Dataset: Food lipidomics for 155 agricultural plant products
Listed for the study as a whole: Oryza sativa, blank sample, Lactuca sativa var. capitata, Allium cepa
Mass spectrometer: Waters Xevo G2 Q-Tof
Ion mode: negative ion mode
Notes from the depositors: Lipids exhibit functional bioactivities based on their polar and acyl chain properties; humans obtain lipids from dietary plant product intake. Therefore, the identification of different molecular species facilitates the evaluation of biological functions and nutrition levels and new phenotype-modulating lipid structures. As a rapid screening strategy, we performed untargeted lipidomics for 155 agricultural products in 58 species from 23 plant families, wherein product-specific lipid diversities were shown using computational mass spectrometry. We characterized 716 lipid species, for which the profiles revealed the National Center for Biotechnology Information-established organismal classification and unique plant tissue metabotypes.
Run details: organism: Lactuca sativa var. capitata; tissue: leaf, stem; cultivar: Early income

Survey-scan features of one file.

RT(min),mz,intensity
10.00,674.486,1.7e2
10.00,739.441,6.9e2
10.00,158.975,2.1e2
10.00,698.486,1.8e2
10.01,124.051,2.6e2
10.02,146.966,2.4e2
10.02,106.038,2.0e2
10.03,937.524,3.0e2
10.03,694.456,2.2e2
10.03,182.839,2.2e2
10.03,142.883,2.3e2
10.04,691.430,4.3e2
10.04,938.551,3.0e2
10.04,224.901,1.8e2
10.05,735.457,2.4e2
10.05,322.712,3.0e2
10.05,485.290,2.0e2
10.06,670.451,2.6e2
10.06,144.881,2.4e2
10.07,144.877,1.9e2
10.07,148.044,2.8e2
10.08,756.446,3.4e2
10.08,123.057,2.4e2
10.08,106.041,2.2e2
10.08,670.464,2.8e2
10.09,136.049,1.9e2
10.09,697.483,4.9e2
10.10,673.486,4.7e2
10.10,729.419,3.0e2
10.10,144.883,2.7e2
10.10,195.807,1.9e2
10.10,792.428,2.0e2
10.11,134.035,2.9e2
10.11,137.009,1.6e2
10.12,793.438,2.2e2
10.12,791.415,2.4e2
10.12,937.536,3.2e2
10.12,951.505,2.1e2
10.13,669.450,7.1e2
10.13,320.720,3.4e2
10.13,137.033,2.6e2
10.13,815.411,1.8e2
10.14,197.807,2.2e2
10.15,181.934,3.0e2
10.15,699.485,2.3e2
10.16,697.478,4.6e2
10.16,937.521,3.0e2
10.17,144.882,3.1e2
10.17,691.443,2.3e2
10.17,146.965,3.0e2
10.17,142.877,1.9e2
10.18,134.035,4.7e2
10.18,322.715,3.0e2
10.18,142.882,2.4e2
10.19,320.716,3.1e2
10.19,158.975,1.8e2
10.19,670.456,2.7e2
10.19,1030.878,2.5e2
10.19,187.943,1.8e2
10.20,937.531,3.6e2
10.20,195.815,2.6e2
10.20,139.005,2.4e2
10.20,174.960,2.0e2
10.21,146.964,3.4e2
10.21,106.040,2.8e2
10.21,136.051,2.1e2
10.22,428.625,1.8e2
10.22,755.423,3.7e2
10.22,142.881,2.9e2
10.22,144.880,3.2e2
10.23,124.052,1.7e2
10.23,691.433,2.5e2
10.24,697.497,4.5e2
10.24,119.946,1.6e2
10.24,734.469,2.5e2
10.25,952.538,2.2e2
10.25,187.944,1.6e2
10.25,696.477,6.7e2
10.25,322.713,3.1e2
10.25,673.474,2.8e2
10.26,756.443,2.7e2
10.26,148.048,1.9e2
10.26,123.056,2.3e2
10.26,730.424,1.7e2
10.27,769.425,1.8e2
10.27,937.540,2.9e2
10.27,320.710,5.6e2
10.27,793.424,2.0e2
10.27,951.508,1.6e2
10.28,180.841,6.9e2
10.28,182.838,4.9e2
10.28,781.451,1.8e2
10.28,758.453,2.1e2
10.28,952.514,2.0e2
10.28,199.801,1.8e2
10.29,197.807,3.5e2
10.30,696.465,5.9e2
10.30,694.458,3.9e2
10.31,697.482,3.9e2
10.31,729.427,1.7e2
10.31,144.885,4.0e2
10.31,758.468,2.6e2
10.32,789.388,2.0e2
10.33,136.053,3.2e2
10.33,130.040,2.1e2
10.34,127.048,2.9e2
10.34,756.453,2.5e2
10.35,937.536,3.2e2
10.35,106.041,2.8e2
10.35,137.009,1.6e2
10.36,698.496,1.6e2
10.36,120.054,1.8e2
10.37,694.455,4.8e2
10.37,691.417,2.5e2
10.37,322.714,2.4e2
10.38,182.835,3.2e2
10.38,124.048,2.0e2
10.38,672.474,5.0e2
10.38,320.711,2.7e2
10.39,670.451,2.6e2
10.39,753.415,2.0e2
10.39,139.004,1.6e2
10.39,692.432,2.1e2
10.39,119.025,2.1e2
10.40,199.807,1.7e2
10.40,1058.322,6.0e2
10.40,938.527,2.4e2
10.40,756.441,2.1e2
10.41,696.468,6.3e2
10.41,673.477,2.1e2
10.41,697.485,3.8e2
10.41,119.949,2.0e2
10.41,485.286,1.9e2
10.42,673.465,3.8e2
10.43,142.885,3.0e2
10.43,793.432,1.9e2
10.44,938.548,2.7e2
10.44,791.411,1.7e2
10.44,182.838,1.7e2
10.45,670.452,2.1e2
10.45,100.932,3.5e2
10.45,144.880,2.8e2
10.46,734.451,2.9e2
10.46,169.879,1.7e2
10.46,106.038,2.0e2
10.47,673.485,1.8e2
10.50,938.534,3.8e2
10.50,937.548,3.2e2
10.50,112.995,2.9e2
10.50,106.041,2.3e2
10.51,322.710,3.1e2
10.51,699.497,1.9e2
10.51,100.934,1.7e2
10.52,696.469,5.0e2
10.52,142.877,2.0e2
10.53,146.965,4.1e2
10.53,195.809,2.9e2
10.53,320.719,2.4e2
10.53,148.053,1.6e2
10.54,199.805,2.4e2
10.55,120.057,1.8e2
10.55,739.435,1.8e2
10.55,100.935,1.6e2
10.55,144.879,2.3e2
10.55,672.472,5.8e2
10.56,134.037,1.6e2
10.56,694.454,4.5e2
10.56,691.431,3.6e2
10.57,673.462,1.8e2
10.57,757.451,1.8e2
10.57,144.882,4.0e2
10.57,320.714,3.0e2
10.57,756.435,2.2e2
10.57,951.536,1.6e2
10.58,109.039,4.1e2
10.58,697.468,4.0e2
10.59,142.882,3.4e2
10.59,199.803,2.1e2
10.59,136.054,1.7e2
10.59,937.542,2.0e2
10.60,136.050,2.3e2
10.60,322.716,3.3e2
10.61,696.465,6.9e2
10.61,139.008,1.7e2
10.62,187.946,4.5e2
10.62,937.530,3.1e2
10.62,162.838,1.8e2
10.62,697.497,4.1e2
10.62,320.718,3.2e2
10.62,322.709,1.9e2
10.62,123.055,1.9e2
10.63,146.965,4.2e2
10.63,195.805,2.5e2
10.64,951.521,2.0e2
10.64,100.934,2.0e2
10.64,127.053,1.6e2
10.65,197.813,2.8e2
10.65,673.480,2.8e2
10.65,938.527,2.4e2
10.65,937.540,3.3e2
